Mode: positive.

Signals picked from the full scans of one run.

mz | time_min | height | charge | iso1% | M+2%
889.745 | 18.58 | 3.3e5 | - | - | -
862.810 | 18.58 | 3.1e5 | - | - | -
129.139 | 18.58 | 3.1e5 | - | - | -
897.756 | 18.58 | 3.0e5 | - | - | -
751.773 | 18.58 | 2.8e5 | - | - | -
739.312 | 18.58 | 2.5e5 | - | - | -
398.885 | 18.58 | 2.1e5 | - | - | -
728.321 | 18.58 | 2.0e5 | 2 | 74 | -
844.723 | 18.58 | 1.6e5 | - | - | -
644.339 | 18.58 | 1.3e5 | - | - | -
82.089 | 18.58 | 1.3e5 | - | - | -
80.085 | 18.58 | 9.4e4 | - | - | -
422.871 | 18.58 | 7.8e4 | - | - | -
687.800 | 18.61 | 5.2e5 | - | - | -
866.759 | 18.61 | 4.4e5 | - | - | -
550.838 | 18.61 | 3.9e5 | - | - | -
488.842 | 18.61 | 3.4e5 | - | - | -
316.920 | 18.61 | 3.0e5 | - | - | -
340.865 | 18.61 | 2.7e5 | - | - | -
877.746 | 18.61 | 2.4e5 | - | - | -
823.294 | 18.61 | 2.3e5 | 2 | 155 | -
72.758 | 18.61 | 2.1e5 | - | - | -
896.286 | 18.61 | 2.1e5 | - | - | -
827.741 | 18.61 | 1.9e5 | - | - | -
634.850 | 18.61 | 1.9e5 | - | - | -
79.647 | 18.61 | 1.9e5 | - | - | -
413.266 | 18.61 | 1.8e5 | - | - | -
70.315 | 18.61 | 1.8e5 | - | - | -
865.285 | 18.61 | 1.8e5 | - | - | -
422.885 | 18.61 | 1.7e5 | - | - | -
705.837 | 18.61 | 1.7e5 | - | - | -
532.833 | 18.61 | 1.7e5 | - | - | -
248.931 | 18.61 | 1.5e5 | - | - | -
635.321 | 18.61 | 1.4e5 | - | - | -
86.974 | 18.61 | 9.8e4 | - | - | -
316.906 | 18.61 | 9.7e4 | - | - | -
731.750 | 18.61 | 9.7e4 | - | - | -
79.646 | 18.61 | 9.6e4 | - | - | -
98.310 | 18.61 | 9.3e4 | - | - | -
82.026 | 18.61 | 8.8e4 | - | - | -
